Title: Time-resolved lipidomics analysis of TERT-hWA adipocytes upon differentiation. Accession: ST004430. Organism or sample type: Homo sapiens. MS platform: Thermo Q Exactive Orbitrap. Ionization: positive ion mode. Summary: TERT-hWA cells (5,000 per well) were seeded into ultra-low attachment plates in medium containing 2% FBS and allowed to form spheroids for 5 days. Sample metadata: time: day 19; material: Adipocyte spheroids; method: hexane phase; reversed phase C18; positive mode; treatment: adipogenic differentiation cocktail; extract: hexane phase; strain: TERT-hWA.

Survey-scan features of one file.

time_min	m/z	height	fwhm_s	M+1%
30.48	265.2166	1.4e5	673	-
30.48	253.1418	8.0e4	644	-
30.48	258.1704	5.7e4	90	-
30.48	751.5628	5.6e4	37	-
30.48	497.8312	5.3e4	122	-
30.48	368.4255	5.1e4	45	-
30.48	384.3470	4.9e4	13	-
30.48	257.1751	4.8e4	37	-
30.52	356.3892	5.4e4	93	-
30.52	538.1453	4.7e4	32	-
30.52	293.1364	4.2e4	16	-
30.57	252.9976	1.2e5	609	-
30.57	269.1744	9.6e4	727	-
30.57	468.8726	5.8e4	207	-
30.57	416.3742	5.2e4	63	-
30.57	548.8763	4.3e4	21	-
30.57	280.1756	4.1e4	21	-
30.61	497.3980	6.9e4	376	-
30.61	419.3523	4.2e4	26	-
30.65	434.7808	7.2e4	568	-
30.65	300.2168	4.8e4	26	-
30.70	328.0118	2.2e5	678	-
30.70	466.8757	1.6e5	460	-
30.70	385.2923	4.4e4	24	-
30.70	369.2977	4.4e4	34	-
30.70	279.1941	4.1e4	27	-
30.70	377.2688	3.9e4	21	-
30.74	570.4585	2.6e5	794	-
30.74	289.2740	1.8e5	724	-
30.74	310.2008	5.3e4	53	-
30.74	736.5443	4.9e4	29	-
30.79	478.9275	5.6e4	175	-
30.79	311.2202	5.3e4	148	-
30.83	399.2501	1.0e5	877	-
30.83	628.5001	8.0e4	497	-
30.83	341.0941	4.9e4	34	-
30.83	406.7860	4.4e4	29	-
30.83	361.8564	4.3e4	42	-
30.87	638.6567	5.5e4	90	-
30.87	458.8441	4.9e4	24	-
30.87	701.2560	4.4e4	34	-
30.87	343.1732	4.3e4	37	-
30.92	428.1993	1.1e5	721	-
30.92	335.2561	6.6e4	326	-
30.92	255.1208	6.4e4	447	-
30.92	291.1940	4.4e4	90	-
30.96	600.4686	1.3e5	869	32
30.96	400.8280	9.3e4	649	-
30.96	277.1782	5.7e4	511	-
30.96	330.1701	4.3e4	32	-
31.01	399.2299	2.6e5	942	-
31.01	317.1362	5.7e4	85	-
31.01	371.1014	4.3e4	19	-
31.01	385.2922	4.2e4	29	-
31.01	257.2114	4.0e4	29	-
31.05	327.1418	7.9e4	611	-
31.05	394.3015	7.8e4	305	-
31.05	470.8127	7.4e4	646	-
31.05	385.2354	7.3e4	628	-
31.05	291.1569	4.7e4	16	-
31.05	272.2224	4.4e4	24	-
31.10	253.1801	1.4e5	735	-
31.10	338.2324	8.1e4	644	-
31.18	366.2528	5.6e4	53	-
31.18	326.3420	5.0e4	27	-
31.18	385.1840	4.8e4	50	-
31.18	415.3164	4.5e4	24	-
31.18	362.2164	4.2e4	21	-
31.23	267.1207	9.7e4	608	-
31.23	276.8788	8.5e4	649	-
31.23	538.8006	7.3e4	209	-
31.23	414.1837	6.1e4	172	-
31.23	293.1363	4.5e4	21	-
31.23	353.2296	4.2e4	27	-
31.27	469.3298	1.5e5	628	-
31.27	368.2921	7.0e4	437	-
31.27	751.5622	4.6e4	42	-
31.27	307.1896	4.5e4	19	-
31.27	379.2531	4.5e4	34	-
31.32	391.1077	9.4e4	630	-
31.32	408.3326	4.4e4	32	-
31.32	493.4450	4.3e4	29	-
31.36	299.1470	1.3e5	603	-
31.36	336.5680	4.9e4	19	-
31.36	280.1756	4.2e4	21	-
31.40	325.1992	6.9e4	568	-
31.40	553.1986	6.0e4	135	-
31.40	330.3006	5.4e4	77	-
31.40	257.2114	4.4e4	21	-
31.40	601.4720	4.2e4	21	-
31.45	400.8848	7.1e4	413	-
31.49	301.9007	1.1e5	651	-
31.49	331.2234	9.0e4	657	-
31.49	604.7905	5.5e4	196	-
31.49	402.3582	5.4e4	191	-
31.49	295.1156	4.9e4	93	-
31.49	520.4375	4.6e4	32	-
31.49	363.2311	4.1e4	27	-
31.49	362.2272	4.0e4	24	-
31.54	281.1653	1.2e5	633	-
31.54	349.2368	5.5e4	103	-
31.54	386.9190	4.7e4	64	-
31.54	297.2791	4.3e4	19	-
31.54	386.2824	4.0e4	13	-
31.54	291.9625	3.8e4	29	-
31.58	342.8691	2.2e5	657	-
31.58	349.0604	1.2e5	641	-
31.58	429.8439	6.0e4	278	-
31.58	832.2417	5.7e4	40	-
31.58	585.3763	5.1e4	80	-
31.58	291.1569	5.1e4	27	-
31.58	701.2556	4.9e4	37	-
31.58	410.9401	4.8e4	42	-
31.58	315.1498	4.8e4	90	-
31.58	485.3598	4.7e4	34	-
31.58	317.1941	4.4e4	27	-
31.58	594.6025	4.2e4	24	-
31.58	456.2304	4.1e4	29	-
31.63	293.1732	9.5e4	651	-
31.63	329.1577	7.8e4	614	-
31.63	274.1886	5.0e4	88	-
31.63	489.8767	4.0e4	27	-
31.67	260.1860	1.6e5	724	-
31.67	317.1361	5.5e4	74	-
31.76	538.1453	4.7e4	34	-
31.76	326.3420	4.4e4	32	-
31.76	820.7783	4.1e4	21	-
31.80	332.0059	7.3e4	606	-
31.80	256.1758	7.0e4	726	-
31.80	560.5217	6.5e4	254	-
31.80	297.1689	5.5e4	336	-
31.80	606.7879	5.4e4	98	-
31.80	454.2934	5.2e4	61	-
31.85	478.8445	2.2e5	252	-
31.85	313.1621	8.9e4	716	-
31.85	289.1778	6.3e4	249	-
31.85	672.7785	5.2e4	56	-
31.85	702.5369	4.8e4	48	-
31.85	309.1314	4.6e4	13	-
31.89	429.3196	6.1e4	24	-
31.89	267.2320	5.5e4	50	-
31.89	298.2458	5.2e4	64	-
31.89	345.8978	4.8e4	27	-
31.89	674.7748	4.4e4	21	-
31.94	350.9875	1.6e5	619	-
31.94	752.7915	5.4e4	106	-
31.94	421.8888	5.2e4	74	-
31.98	269.1363	1.3e5	600	-
31.98	335.1749	9.7e4	283	-
31.98	555.4665	7.1e4	421	-
31.98	362.7595	7.0e4	24	-
31.98	368.2648	5.4e4	244	-
32.02	437.8758	1.8e5	289	-
32.02	311.1470	9.3e4	617	-
32.02	641.8384	9.0e4	170	-
32.02	495.8346	8.2e4	638	-
32.02	513.4198	7.6e4	710	-
32.02	557.4461	7.0e4	633	-
32.02	341.2670	4.4e4	24	-
32.02	272.2224	4.3e4	21	-
32.02	341.1942	3.7e4	16	-
32.07	410.8568	2.8e5	305	-
32.07	269.2479	1.7e5	662	-
32.07	281.1734	1.5e5	659	-
32.07	271.1156	1.2e5	614	-
32.07	251.1629	1.0e5	726	-
32.07	429.2617	7.3e4	592	-
32.07	325.1628	7.0e4	567	-
32.07	281.1365	6.6e4	336	-
32.07	536.8035	6.5e4	223	-
32.07	305.1723	5.3e4	154	-
32.11	567.3220	1.5e5	636	38
32.11	328.3576	1.2e5	1307	-
32.11	548.8291	1.2e5	209	-
32.11	283.1519	9.6e4	611	-
32.11	761.2213	4.7e4	48	-
32.16	412.8537	1.8e5	278	-
32.16	686.4400	1.1e5	281	-
32.16	552.1976	1.0e5	729	-
32.16	425.9070	7.2e4	434	-
32.16	777.8129	5.8e4	29	-
32.16	485.3596	4.3e4	29	-
32.20	442.3028	9.3e4	633	-
32.20	750.7943	8.5e4	148	-
32.20	285.2984	6.8e4	603	-
32.20	323.1469	6.4e4	109	-
32.20	504.3483	5.2e4	29	-
32.20	631.8096	5.2e4	117	-
32.20	386.2822	5.0e4	19	-
32.25	483.4093	1.5e5	1157	-
32.25	480.8414	1.5e5	201	-
32.25	439.8724	6.1e4	204	-
32.25	286.2016	5.7e4	24	-
32.25	516.4267	5.4e4	50	-
32.25	278.2693	5.3e4	151	-
32.25	300.1137	4.4e4	27	-
32.29	309.2040	2.7e5	608	-
32.29	336.1290	1.9e5	644	-
32.29	344.8661	1.4e5	654	-
32.29	682.8070	1.1e5	154	-
32.29	602.8506	9.9e4	212	-
32.29	615.4881	6.9e4	392	-
32.29	295.1518	6.5e4	584	-
32.29	476.4190	5.3e4	24	-
32.33	393.2981	2.9e5	294	-
32.33	685.4367	2.0e5	638	-
32.33	348.9905	1.9e5	606	-
32.33	614.4845	1.7e5	745	94
32.33	415.2730	1.3e5	636	-
32.33	267.1577	1.1e5	657	-
32.33	311.2565	9.9e4	810	-
32.33	420.9687	8.6e4	244	-
32.33	701.2558	5.4e4	19	-
32.33	389.3464	5.3e4	16	-
32.33	363.3110	5.2e4	122	-
32.33	257.1750	5.2e4	106	-
32.33	507.8597	5.1e4	29	-
32.33	429.8439	5.0e4	13	-
32.33	406.7860	4.8e4	35	-
32.33	571.4347	4.7e4	77	-
32.33	497.8314	4.6e4	13	-
32.33	377.2689	4.5e4	19	-
32.38	546.8321	1.9e5	220	-
32.38	284.9936	1.2e5	257	-
32.38	573.8507	1.2e5	191	-
32.38	384.2081	1.0e5	646	-
32.38	430.2441	8.4e4	315	-
32.38	273.1390	6.8e4	641	-
32.38	670.8383	6.5e4	238	-
32.38	445.9711	5.9e4	13	-
32.38	463.1315	5.7e4	373	-
32.38	592.8217	5.0e4	16	-
32.38	260.1496	4.9e4	32	-
32.38	402.3583	4.7e4	27	-
32.38	615.5807	4.3e4	19	-
32.42	369.8882	1.6e5	654	-
32.42	559.5183	1.6e5	649	-
32.42	505.8637	1.4e5	212	-
32.42	425.2154	1.1e5	649	-
32.42	352.9834	7.8e4	307	-
32.42	498.4007	6.1e4	180	-
32.42	272.2587	5.6e4	82	-
32.42	773.2752	5.6e4	61	-
32.42	339.1419	5.5e4	313	-
32.42	308.2072	5.3e4	80	-
32.42	330.2642	5.1e4	24	-
32.42	385.1837	4.4e4	27	-
32.47	587.5494	1.5e5	651	44
32.47	534.8634	1.3e5	257	-
32.47	481.2849	9.5e4	649	-
32.47	385.1544	7.0e4	589	-
32.47	563.8222	6.3e4	207	-
32.47	371.8850	5.7e4	238	-
32.47	258.1705	5.1e4	58	-
32.47	368.2648	4.2e4	11	-
32.51	262.0507	1.8e5	352	-
32.51	616.8163	9.6e4	175	-
32.51	432.2813	5.9e4	125	-
32.51	283.1755	5.5e4	127	-
32.51	369.1889	4.8e4	13	-
32.51	416.3740	4.1e4	19	-
32.55	311.9294	2.2e5	215	-
32.55	344.2279	1.1e5	987	-
32.55	557.3489	9.3e4	13	-
32.55	400.2976	8.3e4	716	-
32.55	253.1209	6.0e4	21	-
32.60	422.8823	2.9e5	172	-
32.60	896.7971	2.9e5	13	-
32.60	544.8921	2.8e5	45	27
32.60	833.8252	2.7e5	8	-
32.60	354.8948	2.6e5	193	-
32.60	490.8700	2.6e5	77	-
32.60	558.8575	2.5e5	37	-
32.60	612.8792	2.5e5	13	-
32.60	583.8800	2.5e5	32	-
32.60	697.8502	2.4e5	11	-
32.60	731.8437	2.3e5	11	-
32.60	901.8114	2.3e5	8	-
32.60	651.8673	2.3e5	13	-
32.60	365.1057	2.2e5	13	-
32.60	680.8666	2.0e5	13	-
32.60	663.8560	2.0e5	8	-
32.60	626.8452	1.9e5	13	-
32.60	964.7846	1.9e5	13	-
32.60	719.8546	1.8e5	11	-
32.60	1032.7717	1.8e5	8	-
32.60	315.1781	1.7e5	27	-
32.60	302.1965	1.7e5	799	-
32.60	277.9104	1.6e5	21	-
32.60	379.2492	1.6e5	8	-
32.60	413.8853	1.6e5	13	-
32.60	748.8545	1.5e5	11	-
32.60	694.8328	1.4e5	13	-
32.60	457.2777	1.4e5	188	-
32.60	762.8204	1.4e5	13	-
32.60	345.8978	1.3e5	13	-
32.60	787.8416	1.3e5	11	-
32.60	1100.7593	1.2e5	8	-
32.60	816.8416	1.2e5	11	-
32.60	401.2626	1.2e5	11	-
32.60	830.8080	1.1e5	8	-
32.60	399.3086	1.1e5	708	-
32.60	923.8157	1.1e5	11	-
32.60	481.8730	1.0e5	13	-
32.60	301.1623	1.0e5	53	-
32.60	855.8269	1.0e5	8	-
32.60	276.1193	1.0e5	13	-
32.60	313.2355	9.8e4	48	-
32.60	359.2408	9.8e4	74	-
32.60	271.1528	9.7e4	665	-
32.60	304.3001	9.7e4	13	-
32.60	884.8303	9.4e4	11	-
32.60	608.3857	9.1e4	13	-
32.60	283.9731	8.9e4	16	-
32.60	355.2817	8.2e4	61	-
32.60	368.4254	8.0e4	29	-
32.60	898.7957	7.8e4	11	-
32.60	317.1940	7.8e4	24	-
32.60	269.0746	7.2e4	331	-
32.60	271.1895	6.6e4	254	-
32.60	287.1471	6.4e4	64	-
32.60	332.3315	6.1e4	172	-
32.60	256.0795	5.4e4	114	-
32.64	259.1519	3.0e5	37	-
32.64	941.3224	2.8e5	8	-
32.64	873.3347	2.7e5	8	-
32.64	907.3283	2.7e5	8	130
32.64	284.3314	2.6e5	13	-
32.64	1144.7838	2.6e5	8	-
32.64	669.3721	2.6e5	8	-
32.64	270.9780	2.4e5	13	-
32.64	765.8376	2.2e5	11	-
32.64	257.1362	2.2e5	19	-
32.64	778.8386	2.2e5	13	50
32.64	975.3155	2.1e5	8	161
32.64	1009.3099	1.7e5	8	-
32.64	317.1152	1.7e5	35	-
32.64	1043.3038	1.7e5	8	131
32.64	710.8508	1.6e5	11	-
32.64	744.8452	1.6e5	13	-
32.64	474.9406	1.5e5	11	-
32.64	261.1102	1.4e5	654	-
32.64	1077.2970	1.4e5	8	-
32.64	331.2097	1.2e5	11	-
32.64	489.3155	1.1e5	8	-
32.64	542.9286	1.0e5	8	-
32.64	511.3281	1.0e5	8	-
32.64	261.1312	9.9e4	27	-
32.64	443.3349	9.2e4	273	-
32.64	406.9530	8.8e4	11	-
32.64	1051.2942	8.3e4	8	-
32.64	1017.3003	7.6e4	11	-
32.64	332.9158	7.1e4	11	-
32.64	334.2224	7.0e4	11	-
32.64	317.9030	6.5e4	13	-
32.64	429.3194	6.2e4	24	-
32.64	678.9021	5.7e4	11	-
32.69	504.8591	2.9e5	11	-
32.69	718.8384	2.8e5	11	-
32.69	812.8324	2.6e5	11	-
32.69	351.0997	2.5e5	21	-
32.69	786.8260	2.4e5	13	-
32.69	640.8344	2.0e5	19	-
32.69	854.8130	2.0e5	13	-
32.69	846.8264	1.9e5	13	-
32.69	914.8137	1.9e5	11	-
32.69	880.8196	1.9e5	13	57
32.69	346.0098	1.8e5	8	-
32.69	1016.7952	1.7e5	8	-
32.69	948.8072	1.6e5	11	59
32.69	708.8213	1.6e5	22	-
32.69	776.8075	1.5e5	19	-
32.69	922.8013	1.5e5	13	-
32.69	255.9783	1.4e5	8	-
32.69	676.8579	1.4e5	11	-
32.69	990.7893	1.3e5	11	56
32.69	264.9287	1.3e5	13	-
32.69	1058.7750	1.2e5	11	-
32.69	977.7897	1.2e5	8	-
32.69	358.2508	1.2e5	11	-
32.69	807.8221	1.1e5	11	-
32.69	875.8094	1.1e5	11	63
32.69	773.8289	1.0e5	11	-
32.69	844.7935	1.0e5	16	-
32.69	739.8345	9.3e4	13	-
32.69	912.7810	8.9e4	16	-
32.69	339.2392	8.5e4	8	-
32.69	367.9916	7.8e4	8	-
32.69	1085.2881	7.6e4	11	-
32.69	909.8015	7.0e4	11	-
32.69	1152.7716	6.9e4	11	-
32.69	980.7683	6.6e4	16	-
32.69	399.1785	6.1e4	11	-
32.69	315.0843	5.6e4	16	-
32.69	1126.7636	5.0e4	13	-
32.73	269.1977	5.7e4	13	-
32.73	252.1446	4.2e4	13	-
32.73	849.8037	4.0e4	11	-
32.73	944.7991	3.5e4	11	-
32.73	781.8161	3.4e4	11	-
